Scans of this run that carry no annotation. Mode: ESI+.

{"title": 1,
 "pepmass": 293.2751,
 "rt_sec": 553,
 "mz_array": [265.137, 238.111, 237.113, 236.111],
 "intensity_array": [129, 53, 111, 999]}

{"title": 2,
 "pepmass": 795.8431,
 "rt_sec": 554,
 "mz_array": [400.176, 399.179, 398.173, 382.176, 381.167, 380.163, 295.129, 294.134, 293.132, 265.136, 238.111, 237.114, 236.111],
 "intensity_array": [42, 57, 314, 37, 57, 192, 64, 255, 999, 31, 53, 158, 808]}

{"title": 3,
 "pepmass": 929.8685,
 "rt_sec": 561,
 "mz_array": [703.885, 619.836, 601.403, 600.396, 599.395, 443.375, 442.376, 441.372, 425.369, 424.365, 423.361, 405.350, 383.328, 315.263, 247.205, 219.176, 203.180, 191.180],
 "intensity_array": [69, 78, 99, 185, 259, 73, 401, 999, 70, 412, 764, 136, 70, 68, 87, 91, 83, 67]}

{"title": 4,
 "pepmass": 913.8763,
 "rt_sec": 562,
 "mz_array": [600.393, 599.392, 443.378, 442.375, 441.371, 425.368, 424.365, 423.363, 405.351, 383.328, 323.096, 315.268, 305.086, 279.107, 247.206, 233.189, 221.190, 217.195],
 "intensity_array": [52, 163, 52, 281, 999, 66, 225, 681, 105, 78, 45, 67, 99, 68, 54, 66, 54, 54]}

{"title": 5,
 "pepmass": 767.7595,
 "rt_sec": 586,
 "mz_array": [599.393, 443.378, 442.375, 441.372, 425.368, 424.365, 423.361, 405.352, 383.333, 382.179, 293.132, 247.204, 236.111, 233.190, 221.192, 219.174, 217.195, 203.179],
 "intensity_array": [150, 76, 281, 999, 78, 328, 964, 151, 122, 127, 117, 130, 109, 124, 107, 102, 103, 146]}

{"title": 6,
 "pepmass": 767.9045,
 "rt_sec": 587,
 "mz_array": [600.394, 599.390, 443.381, 442.375, 441.371, 425.370, 424.365, 423.361, 405.351, 383.331, 382.178, 247.207, 221.191, 219.174, 217.196, 215.180, 207.176, 203.180],
 "intensity_array": [63, 149, 87, 267, 893, 64, 349, 999, 156, 89, 61, 66, 105, 100, 117, 57, 66, 124]}

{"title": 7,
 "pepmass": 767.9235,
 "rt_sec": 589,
 "mz_array": [599.395, 443.377, 442.375, 441.372, 425.366, 424.365, 423.361, 405.347, 383.328, 257.226, 247.205, 235.205, 221.190, 217.196, 215.178, 207.174, 203.178, 189.164],
 "intensity_array": [125, 81, 337, 796, 77, 295, 999, 113, 81, 66, 145, 69, 179, 97, 74, 76, 140, 71]}

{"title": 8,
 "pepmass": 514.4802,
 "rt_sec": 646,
 "mz_array": [497.288, 469.294, 451.278, 411.249, 383.251, 381.238, 304.125],
 "intensity_array": [369, 347, 294, 369, 347, 999, 315]}

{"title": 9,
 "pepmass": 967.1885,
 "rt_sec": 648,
 "mz_array": [476.327, 475.324, 474.321, 458.315, 457.313, 456.311, 439.300, 438.300, 420.290, 394.310, 378.228, 368.294, 360.216, 350.233, 332.221],
 "intensity_array": [67, 311, 999, 34, 210, 620, 44, 121, 25, 25, 32, 32, 42, 22, 31]}

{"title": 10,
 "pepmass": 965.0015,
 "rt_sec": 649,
 "mz_array": [476.327, 475.324, 474.322, 458.316, 457.313, 456.310, 439.301, 438.300, 420.290, 378.227, 368.294, 360.217, 332.221],
 "intensity_array": [47, 287, 999, 31, 160, 542, 48, 116, 23, 34, 25, 33, 26]}

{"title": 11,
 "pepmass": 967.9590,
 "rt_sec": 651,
 "mz_array": [476.326, 475.324, 474.321, 458.316, 457.314, 456.310, 439.302, 438.300, 420.289, 394.309, 378.227, 368.294, 360.217, 342.206, 332.221, 287.163],
 "intensity_array": [79, 338, 999, 34, 199, 567, 50, 131, 35, 38, 36, 28, 56, 23, 21, 39]}

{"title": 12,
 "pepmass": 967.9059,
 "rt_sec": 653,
 "mz_array": [950.180, 922.753, 743.734, 628.691, 595.339, 476.326, 475.324, 474.320, 458.316, 457.314, 456.310, 440.287, 439.282, 438.299, 420.288, 378.227, 360.213, 342.205],
 "intensity_array": [40, 22, 24, 29, 31, 69, 330, 999, 21, 188, 457, 24, 36, 72, 32, 35, 24, 31]}

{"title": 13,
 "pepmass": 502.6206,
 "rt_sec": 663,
 "mz_array": [484.342, 439.285, 406.258, 388.251, 379.266, 378.263, 360.254, 343.190, 336.217, 270.170, 215.145, 211.148, 207.100, 203.109, 202.107, 187.148, 175.148, 160.098],
 "intensity_array": [270, 65, 252, 92, 139, 327, 73, 66, 72, 94, 69, 66, 66, 65, 162, 67, 65, 999]}

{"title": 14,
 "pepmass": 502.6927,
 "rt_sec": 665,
 "mz_array": [485.347, 484.342, 407.261, 406.258, 388.249, 379.266, 378.263, 360.255, 350.233, 343.188, 270.170, 207.101, 202.107, 201.165, 187.150, 173.134, 161.101, 160.097],
 "intensity_array": [65, 140, 115, 475, 65, 135, 425, 47, 57, 56, 79, 65, 177, 51, 57, 56, 86, 999]}

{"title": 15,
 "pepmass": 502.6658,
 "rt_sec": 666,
 "mz_array": [485.345, 484.340, 407.261, 406.259, 388.246, 379.267, 378.264, 336.218, 315.195, 270.171, 215.144, 207.103, 202.108, 201.163, 173.134, 172.097, 161.101, 160.097],
 "intensity_array": [83, 262, 151, 379, 70, 151, 619, 80, 55, 117, 61, 53, 245, 52, 70, 52, 101, 999]}

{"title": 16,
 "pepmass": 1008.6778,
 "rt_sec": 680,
 "mz_array": [897.514, 877.816, 839.112, 560.331, 547.237, 518.372, 518.320, 517.370, 516.367, 516.300, 515.296, 491.298, 476.308, 475.303, 458.299, 457.293, 439.281, 343.187],
 "intensity_array": [27, 26, 22, 22, 36, 92, 38, 372, 999, 126, 425, 26, 27, 28, 37, 82, 49, 22]}

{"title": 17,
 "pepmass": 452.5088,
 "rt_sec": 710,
 "mz_array": [313.264, 312.261, 311.258, 281.265, 280.263, 237.221, 219.211],
 "intensity_array": [40, 207, 999, 31, 198, 34, 24]}

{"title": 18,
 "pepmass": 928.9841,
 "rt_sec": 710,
 "mz_array": [474.261, 454.283, 453.281, 452.276, 435.266, 434.266, 391.223, 313.268, 312.261, 311.258, 280.261],
 "intensity_array": [41, 54, 255, 999, 55, 290, 77, 45, 194, 672, 108]}

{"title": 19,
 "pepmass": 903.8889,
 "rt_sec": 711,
 "mz_array": [558.333, 454.281, 453.279, 452.277, 435.268, 434.266, 391.223, 312.261, 311.258, 280.264, 216.065],
 "intensity_array": [36, 36, 260, 999, 54, 215, 59, 143, 582, 56, 65]}

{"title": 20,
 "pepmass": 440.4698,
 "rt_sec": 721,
 "mz_array": [300.262, 299.258, 268.263],
 "intensity_array": [220, 999, 199]}

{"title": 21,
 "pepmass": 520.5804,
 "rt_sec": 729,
 "mz_array": [502.325, 485.252, 478.293, 338.277, 337.274, 237.074, 186.078, 185.076, 184.074],
 "intensity_array": [35, 23, 25, 30, 43, 30, 28, 108, 999]}

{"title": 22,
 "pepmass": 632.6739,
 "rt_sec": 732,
 "mz_array": [615.352, 614.349, 596.339, 578.328, 560.315, 460.214, 443.206, 442.202, 424.194, 414.213, 397.199, 396.201, 354.186, 278.122, 251.130, 250.126, 222.094, 193.083],
 "intensity_array": [58, 174, 254, 113, 95, 175, 65, 203, 163, 84, 56, 80, 55, 348, 140, 999, 146, 54]}

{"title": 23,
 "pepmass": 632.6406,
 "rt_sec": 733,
 "mz_array": [614.351, 598.345, 597.342, 596.339, 579.332, 578.329, 560.318, 460.214, 442.203, 424.192, 396.199, 296.131, 279.124, 278.121, 251.129, 250.126, 249.117, 222.095],
 "intensity_array": [165, 51, 89, 180, 62, 120, 111, 141, 161, 104, 58, 81, 59, 249, 164, 999, 60, 137]}

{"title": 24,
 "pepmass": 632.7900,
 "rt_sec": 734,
 "mz_array": [615.351, 614.348, 597.341, 596.339, 578.329, 560.317, 542.305, 460.213, 442.203, 424.193, 406.181, 396.198, 320.130, 279.123, 278.121, 251.129, 250.126, 222.095],
 "intensity_array": [71, 135, 90, 235, 100, 90, 61, 144, 253, 85, 59, 85, 57, 61, 310, 178, 999, 98]}

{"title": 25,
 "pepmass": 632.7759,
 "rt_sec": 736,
 "mz_array": [615.354, 614.348, 597.343, 596.338, 579.329, 578.331, 560.316, 478.225, 460.214, 443.207, 442.205, 424.193, 414.210, 396.197, 278.120, 251.130, 250.126, 222.094],
 "intensity_array": [69, 234, 108, 265, 70, 129, 96, 77, 136, 136, 195, 60, 60, 69, 286, 196, 999, 144]}

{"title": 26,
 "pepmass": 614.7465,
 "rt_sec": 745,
 "mz_array": [597.343, 596.338, 579.331, 578.329, 520.338, 478.290, 460.214, 442.204, 414.208, 396.202, 382.179, 372.198, 354.186, 296.132, 278.121, 251.129, 250.126, 165.128],
 "intensity_array": [139, 255, 91, 188, 78, 128, 218, 104, 113, 90, 71, 163, 210, 83, 270, 188, 999, 78]}

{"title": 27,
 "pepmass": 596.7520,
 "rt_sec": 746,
 "mz_array": [579.330, 578.328, 560.316, 521.342, 520.342, 460.215, 444.219, 442.201, 414.207, 354.189, 278.121, 251.130, 250.126],
 "intensity_array": [138, 378, 230, 194, 675, 138, 165, 165, 146, 375, 343, 248, 999]}

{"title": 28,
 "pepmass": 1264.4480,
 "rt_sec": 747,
 "mz_array": [617.350, 616.353, 615.353, 614.351, 598.343, 597.343, 596.340, 579.330, 578.329, 560.319, 460.215, 372.198, 250.126],
 "intensity_array": [30, 111, 455, 999, 99, 281, 719, 50, 87, 30, 38, 23, 28]}

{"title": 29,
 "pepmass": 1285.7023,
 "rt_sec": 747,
 "mz_array": [657.347, 656.348, 655.346, 654.343, 652.330, 651.335, 616.357, 615.352, 614.352, 597.341, 596.340],
 "intensity_array": [63, 146, 375, 999, 24, 21, 22, 53, 157, 50, 85]}

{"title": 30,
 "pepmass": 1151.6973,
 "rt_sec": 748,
 "mz_array": [654.342, 615.350, 614.349, 596.339, 522.346, 521.343, 520.339, 502.330, 184.073],
 "intensity_array": [97, 57, 112, 83, 92, 349, 999, 44, 41]}

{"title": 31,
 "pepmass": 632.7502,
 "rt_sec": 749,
 "mz_array": [615.353, 614.351, 597.342, 596.340, 579.333, 578.328, 560.317, 460.214, 442.204, 414.210, 396.198, 372.199, 354.188, 278.121, 268.136, 266.121, 251.130, 250.127],
 "intensity_array": [166, 371, 168, 411, 90, 248, 93, 207, 137, 87, 92, 140, 155, 262, 101, 74, 162, 999]}

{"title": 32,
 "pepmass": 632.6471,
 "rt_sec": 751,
 "mz_array": [615.351, 614.350, 597.343, 596.337, 579.331, 578.329, 460.214, 442.206, 414.209, 398.212, 384.203, 372.196, 354.187, 278.121, 268.137, 252.125, 251.128, 250.127],
 "intensity_array": [173, 320, 190, 422, 101, 261, 299, 121, 92, 94, 96, 136, 126, 369, 99, 143, 134, 999]}

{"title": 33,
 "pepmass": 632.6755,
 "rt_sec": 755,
 "mz_array": [615.353, 614.350, 597.343, 596.337, 580.325, 579.331, 578.327, 560.316, 495.475, 469.196, 454.239, 372.199, 355.191, 354.189, 278.121, 251.129, 250.126, 222.094],
 "intensity_array": [97, 164, 218, 261, 83, 104, 203, 147, 92, 104, 106, 163, 99, 296, 192, 180, 999, 80]}

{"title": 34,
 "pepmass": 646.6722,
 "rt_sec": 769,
 "mz_array": [629.368, 628.364, 611.358, 610.354, 593.348, 592.344, 574.333, 474.229, 456.218, 428.224, 410.214, 386.214, 368.204, 278.120, 268.137, 266.122, 251.129, 250.126],
 "intensity_array": [97, 262, 120, 330, 109, 255, 71, 220, 106, 69, 97, 130, 96, 166, 75, 76, 143, 999]}

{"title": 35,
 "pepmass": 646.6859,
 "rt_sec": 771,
 "mz_array": [629.368, 628.365, 611.356, 610.355, 593.350, 592.344, 574.335, 474.229, 456.219, 438.208, 428.223, 410.213, 386.214, 368.204, 278.121, 268.137, 251.129, 250.126],
 "intensity_array": [110, 254, 165, 419, 111, 270, 142, 251, 150, 110, 112, 151, 142, 108, 168, 105, 220, 999]}

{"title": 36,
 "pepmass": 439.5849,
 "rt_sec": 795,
 "mz_array": [421.273, 353.211, 251.179, 249.163, 239.180, 225.165, 223.148, 213.164, 211.149, 209.132, 201.164, 199.149, 197.133, 195.117, 185.133, 181.103, 171.117, 157.103],
 "intensity_array": [772, 981, 506, 490, 756, 550, 667, 680, 999, 810, 475, 838, 556, 531, 553, 487, 664, 522]}

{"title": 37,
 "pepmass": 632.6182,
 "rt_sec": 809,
 "mz_array": [615.353, 614.349, 598.343, 597.342, 596.339, 579.333, 578.328, 560.320, 461.218, 460.214, 443.207, 442.204, 354.187, 278.121, 268.136, 252.123, 251.129, 250.126],
 "intensity_array": [152, 315, 85, 307, 594, 82, 126, 71, 162, 461, 74, 244, 61, 269, 307, 75, 222, 999]}

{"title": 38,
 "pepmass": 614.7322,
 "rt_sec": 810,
 "mz_array": [598.344, 597.342, 596.338, 579.333, 578.328, 560.318, 461.217, 460.215, 443.207, 442.204, 296.130, 278.121, 269.141, 268.136, 266.121, 252.124, 251.129, 250.126],
 "intensity_array": [118, 316, 844, 68, 140, 85, 131, 520, 74, 291, 76, 204, 58, 288, 70, 58, 160, 999]}

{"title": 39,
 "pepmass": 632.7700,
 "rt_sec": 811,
 "mz_array": [615.353, 614.350, 598.343, 597.343, 596.340, 579.331, 578.329, 560.319, 461.217, 460.215, 443.206, 442.204, 278.121, 268.137, 266.121, 252.123, 251.130, 250.127],
 "intensity_array": [132, 239, 72, 224, 581, 54, 117, 48, 113, 439, 63, 213, 231, 237, 58, 48, 163, 999]}

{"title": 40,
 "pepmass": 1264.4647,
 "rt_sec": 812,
 "mz_array": [617.354, 616.353, 615.353, 614.351, 598.343, 597.342, 596.340, 578.327, 460.214, 250.126],
 "intensity_array": [36, 108, 386, 999, 49, 169, 412, 25, 38, 26]}

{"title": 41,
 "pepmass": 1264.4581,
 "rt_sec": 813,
 "mz_array": [617.352, 616.353, 615.353, 614.350, 598.344, 597.342, 596.340, 578.329, 560.321, 460.213],
 "intensity_array": [45, 157, 465, 999, 68, 183, 549, 42, 47, 52]}

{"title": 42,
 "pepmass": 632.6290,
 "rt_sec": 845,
 "mz_array": [597.343, 596.339, 579.332, 578.329, 560.318, 460.215, 442.204, 430.205, 400.193, 372.199, 354.187, 296.131, 278.121, 268.137, 267.127, 266.121, 251.130, 250.127],
 "intensity_array": [242, 776, 239, 404, 161, 167, 140, 120, 116, 264, 176, 133, 341, 132, 102, 127, 168, 999]}

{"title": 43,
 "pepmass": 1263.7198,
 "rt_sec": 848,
 "mz_array": [636.533, 632.359, 616.350, 615.354, 614.350, 598.344, 597.342, 596.339, 579.335, 578.329, 561.319, 560.318, 542.306, 402.206, 400.191, 372.202, 278.121, 250.123],
 "intensity_array": [22, 37, 52, 203, 486, 130, 390, 999, 43, 94, 24, 30, 24, 22, 27, 24, 22, 42]}

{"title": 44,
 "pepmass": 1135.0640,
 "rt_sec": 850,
 "mz_array": [632.363, 617.353, 616.354, 615.353, 614.350, 599.347, 598.341, 597.342, 596.340, 580.334, 579.328, 578.329, 560.316, 495.474, 372.201, 278.117, 250.126, 207.136],
 "intensity_array": [34, 26, 93, 171, 461, 26, 109, 322, 999, 26, 42, 107, 55, 63, 26, 45, 25, 34]}

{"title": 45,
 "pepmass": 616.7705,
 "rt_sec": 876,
 "mz_array": [600.357, 599.358, 598.355, 581.346, 580.344, 562.334, 446.221, 445.222, 444.220, 427.212, 426.209, 398.213, 372.199, 278.121, 268.136, 266.121, 251.129, 250.126],
 "intensity_array": [88, 263, 699, 105, 232, 83, 87, 345, 999, 123, 378, 67, 104, 164, 270, 121, 155, 999]}

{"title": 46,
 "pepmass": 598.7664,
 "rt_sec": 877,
 "mz_array": [581.351, 580.345, 563.331, 562.335, 446.217, 445.224, 444.219, 427.212, 426.210, 398.214, 372.200, 344.166, 278.120, 268.136, 267.130, 266.121, 251.129, 250.126],
 "intensity_array": [185, 443, 92, 192, 142, 418, 999, 120, 341, 137, 136, 81, 389, 310, 87, 197, 136, 867]}

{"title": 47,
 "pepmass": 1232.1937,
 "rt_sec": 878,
 "mz_array": [638.344, 601.356, 600.355, 599.358, 598.355, 581.345, 580.347, 562.331, 544.319, 462.227, 446.215, 445.222, 444.219],
 "intensity_array": [39, 37, 208, 425, 999, 99, 253, 45, 40, 59, 42, 109, 200]}

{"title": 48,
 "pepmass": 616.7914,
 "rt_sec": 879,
 "mz_array": [600.361, 599.358, 598.355, 581.349, 580.344, 562.332, 445.222, 444.220, 427.212, 426.209, 398.215, 372.198, 296.130, 278.120, 268.136, 266.122, 251.129, 250.126],
 "intensity_array": [126, 265, 570, 107, 239, 92, 242, 999, 94, 269, 64, 69, 89, 163, 229, 100, 100, 648]}

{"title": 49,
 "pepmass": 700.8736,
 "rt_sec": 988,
 "mz_array": [661.531, 660.532, 562.518, 561.518, 560.510, 559.508, 558.521, 542.524, 395.253, 307.284, 306.278],
 "intensity_array": [62, 149, 43, 91, 314, 999, 66, 49, 62, 52, 98]}

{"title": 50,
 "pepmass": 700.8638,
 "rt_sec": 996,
 "mz_array": [660.533, 650.508, 561.513, 560.511, 559.508, 558.526, 540.509, 306.278, 279.270],
 "intensity_array": [85, 56, 101, 414, 999, 95, 80, 96, 59]}

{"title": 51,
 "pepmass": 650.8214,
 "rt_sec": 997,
 "mz_array": [635.518, 511.497, 510.496, 509.492, 495.480, 416.756, 268.264, 211.241],
 "intensity_array": [58, 90, 422, 999, 61, 52, 108, 58]}

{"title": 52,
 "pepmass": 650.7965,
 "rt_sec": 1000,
 "mz_array": [636.526, 622.519, 511.499, 510.496, 509.492, 426.297, 313.165, 268.264, 267.270],
 "intensity_array": [63, 40, 90, 389, 999, 46, 68, 132, 58]}

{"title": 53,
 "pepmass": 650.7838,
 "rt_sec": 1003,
 "mz_array": [608.493, 605.491, 511.499, 510.494, 509.492, 508.478, 495.475, 383.254, 354.192, 331.179, 316.165, 315.162, 314.170, 313.168, 311.165, 283.266, 268.263, 257.248],
 "intensity_array": [26, 28, 117, 475, 999, 26, 38, 36, 40, 27, 31, 66, 50, 142, 25, 24, 93, 26]}

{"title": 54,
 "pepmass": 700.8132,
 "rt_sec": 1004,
 "mz_array": [562.519, 561.512, 560.509, 559.508, 558.522, 542.526, 510.490, 509.491, 405.213, 306.278, 304.298, 263.233, 261.259],
 "intensity_array": [40, 118, 452, 999, 80, 43, 53, 119, 57, 129, 39, 40, 72]}

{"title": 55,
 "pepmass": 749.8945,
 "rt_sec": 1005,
 "mz_array": [729.555, 701.533, 674.521, 662.543, 661.529, 660.533, 650.513, 623.401, 605.565, 602.493, 601.492, 600.481, 599.478, 575.542, 572.522, 459.271, 309.219, 257.250],
 "intensity_array": [113, 108, 113, 162, 155, 492, 140, 111, 111, 150, 292, 461, 999, 150, 111, 166, 189, 125]}

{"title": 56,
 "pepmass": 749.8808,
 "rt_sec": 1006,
 "mz_array": [729.550, 700.531, 661.530, 660.532, 650.515, 601.489, 600.481, 599.479, 597.405, 588.533, 570.521, 559.485, 459.268],
 "intensity_array": [240, 181, 169, 652, 197, 281, 390, 999, 278, 203, 237, 222, 253]}

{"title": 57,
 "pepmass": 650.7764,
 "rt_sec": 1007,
 "mz_array": [511.501, 510.495, 509.492, 383.253, 313.165, 311.163, 283.264, 268.264, 225.223, 211.243],
 "intensity_array": [67, 400, 999, 36, 51, 31, 31, 118, 33, 35]}

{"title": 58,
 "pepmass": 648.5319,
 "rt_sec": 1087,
 "mz_array": [636.530, 624.522, 623.517, 622.515, 607.476, 606.490, 605.489, 511.497, 510.496, 509.493, 269.279, 268.263, 267.271],
 "intensity_array": [46, 55, 75, 220, 41, 44, 75, 49, 260, 999, 88, 73, 50]}

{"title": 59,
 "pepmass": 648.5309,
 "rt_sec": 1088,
 "mz_array": [648.531, 623.518, 622.515, 606.485, 605.491, 511.495, 510.494, 509.492, 495.476, 279.267, 270.285, 269.282, 268.263],
 "intensity_array": [54, 137, 211, 57, 73, 60, 296, 999, 41, 42, 58, 80, 86]}

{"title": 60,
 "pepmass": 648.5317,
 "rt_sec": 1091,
 "mz_array": [648.533, 622.518, 606.495, 605.489, 602.456, 511.497, 510.497, 509.492, 383.255, 293.207, 285.277, 279.267, 269.285, 268.263],
 "intensity_array": [57, 45, 109, 115, 53, 42, 287, 999, 62, 57, 80, 99, 99, 52]}

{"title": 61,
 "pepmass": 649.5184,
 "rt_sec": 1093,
 "mz_array": [623.516, 622.516, 606.492, 605.488, 511.494, 510.495, 509.491, 495.476, 383.255, 285.276, 269.283, 268.268, 211.242, 173.024],
 "intensity_array": [141, 281, 95, 229, 70, 377, 999, 53, 128, 97, 114, 65, 65, 66]}

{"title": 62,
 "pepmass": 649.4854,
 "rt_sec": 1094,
 "mz_array": [623.519, 622.516, 607.475, 606.492, 605.488, 511.500, 510.497, 509.493, 383.254, 285.280, 270.286, 269.284, 268.264, 263.276],
 "intensity_array": [167, 336, 93, 122, 265, 120, 381, 999, 92, 70, 71, 211, 112, 55]}

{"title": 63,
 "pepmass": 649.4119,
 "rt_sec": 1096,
 "mz_array": [636.534, 623.521, 622.518, 607.494, 606.497, 605.489, 511.499, 510.493, 509.491, 383.257, 285.280, 279.267, 269.282, 268.264, 263.273, 211.242],
 "intensity_array": [52, 228, 535, 73, 130, 248, 50, 331, 999, 83, 71, 121, 70, 92, 53, 53]}

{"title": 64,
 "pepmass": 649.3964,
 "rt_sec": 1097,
 "mz_array": [623.517, 622.517, 607.496, 606.494, 605.490, 511.497, 510.495, 509.492, 383.256, 285.280, 279.269, 270.287, 269.285, 268.264],
 "intensity_array": [96, 348, 52, 112, 171, 77, 421, 999, 123, 110, 77, 94, 223, 72]}

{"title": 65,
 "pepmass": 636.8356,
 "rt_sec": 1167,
 "mz_array": [622.519, 600.521, 599.501, 595.493, 594.492, 593.489, 495.510, 495.481, 384.255, 383.254, 365.245, 338.276, 337.273, 285.279, 270.288, 269.284, 211.242, 180.042],
 "intensity_array": [54, 64, 43, 78, 246, 577, 92, 60, 90, 296, 122, 128, 78, 307, 164, 999, 120, 73]}

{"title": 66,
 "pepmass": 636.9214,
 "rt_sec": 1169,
 "mz_array": [622.515, 599.503, 595.494, 594.491, 593.491, 495.511, 383.254, 365.243, 338.278, 337.273, 286.283, 285.279, 270.286, 269.284, 267.267, 241.250, 211.244, 180.042],
 "intensity_array": [85, 57, 113, 217, 599, 144, 283, 74, 83, 198, 94, 360, 265, 999, 57, 61, 94, 72]}

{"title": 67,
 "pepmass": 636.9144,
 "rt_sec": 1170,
 "mz_array": [595.497, 594.490, 593.488, 496.512, 495.510, 384.259, 383.256, 366.250, 365.245, 338.276, 337.273, 293.212, 286.281, 285.279, 270.286, 269.284, 241.253, 211.242],
 "intensity_array": [58, 232, 603, 67, 80, 63, 157, 44, 91, 65, 260, 39, 59, 343, 275, 999, 68, 97]}

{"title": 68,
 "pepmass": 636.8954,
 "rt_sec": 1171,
 "mz_array": [595.497, 594.494, 593.490, 496.515, 495.509, 383.255, 365.244, 338.276, 337.274, 293.211, 286.283, 285.279, 271.288, 270.288, 269.285, 267.268, 241.253, 211.244],
 "intensity_array": [61, 331, 758, 59, 129, 322, 122, 91, 237, 73, 90, 367, 56, 341, 999, 68, 73, 100]}

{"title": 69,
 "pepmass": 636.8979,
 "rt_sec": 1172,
 "mz_array": [595.498, 594.493, 593.490, 495.511, 384.259, 383.256, 366.253, 365.243, 338.275, 337.273, 286.283, 285.278, 271.292, 270.287, 269.284, 267.268, 241.253, 211.243],
 "intensity_array": [104, 361, 728, 107, 57, 249, 61, 129, 72, 269, 99, 279, 61, 192, 999, 81, 88, 81]}

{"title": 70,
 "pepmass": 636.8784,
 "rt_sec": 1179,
 "mz_array": [622.512, 595.494, 594.492, 593.489, 496.518, 495.511, 384.259, 383.255, 365.245, 299.294, 286.281, 285.279, 270.287, 269.284, 241.253, 227.235, 211.242, 173.023],
 "intensity_array": [70, 74, 282, 704, 52, 101, 81, 220, 76, 65, 66, 386, 271, 999, 96, 40, 96, 54]}

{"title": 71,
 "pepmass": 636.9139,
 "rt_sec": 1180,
 "mz_array": [622.521, 595.491, 594.491, 593.488, 495.510, 384.258, 383.255, 366.246, 365.242, 313.275, 286.281, 285.279, 271.296, 270.288, 269.284, 241.253, 211.243, 180.043],
 "intensity_array": [67, 52, 277, 607, 73, 47, 199, 45, 107, 43, 52, 291, 42, 229, 999, 83, 43, 62]}

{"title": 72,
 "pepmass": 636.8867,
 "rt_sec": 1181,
 "mz_array": [622.516, 595.494, 594.494, 593.488, 496.516, 495.512, 384.258, 383.255, 367.244, 365.247, 286.283, 285.280, 270.288, 269.284, 241.253, 227.237, 211.242, 173.021],
 "intensity_array": [61, 81, 303, 613, 57, 125, 79, 245, 34, 149, 97, 226, 180, 999, 66, 37, 73, 55]}

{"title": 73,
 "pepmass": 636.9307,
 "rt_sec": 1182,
 "mz_array": [622.513, 595.497, 594.493, 593.489, 495.513, 384.259, 383.255, 365.246, 293.207, 286.283, 285.279, 271.292, 270.288, 269.284, 267.269, 241.253, 212.245, 211.242],
 "intensity_array": [38, 48, 225, 555, 87, 54, 183, 89, 38, 42, 281, 50, 180, 999, 37, 47, 45, 58]}

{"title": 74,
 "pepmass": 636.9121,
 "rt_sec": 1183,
 "mz_array": [622.513, 595.495, 594.492, 593.491, 496.516, 495.514, 384.259, 383.256, 365.246, 286.282, 285.279, 270.287, 269.284, 241.252, 227.240, 211.241, 180.042, 173.020],
 "intensity_array": [46, 71, 254, 608, 62, 77, 87, 252, 94, 98, 294, 187, 999, 88, 44, 75, 80, 39]}

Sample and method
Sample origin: Sorangium cellulosum
Acquired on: maXis 4G
Preparation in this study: Culture extracts (pools of three biological replicates) and medium blank extracts; LC-MS on maXis 4G qTOF, auto-MS2 versus SPL-MS2 acquisition.
This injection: medium: M medium; strain: So ceGT47; method: SPL-MS2; extract: culture extract
Data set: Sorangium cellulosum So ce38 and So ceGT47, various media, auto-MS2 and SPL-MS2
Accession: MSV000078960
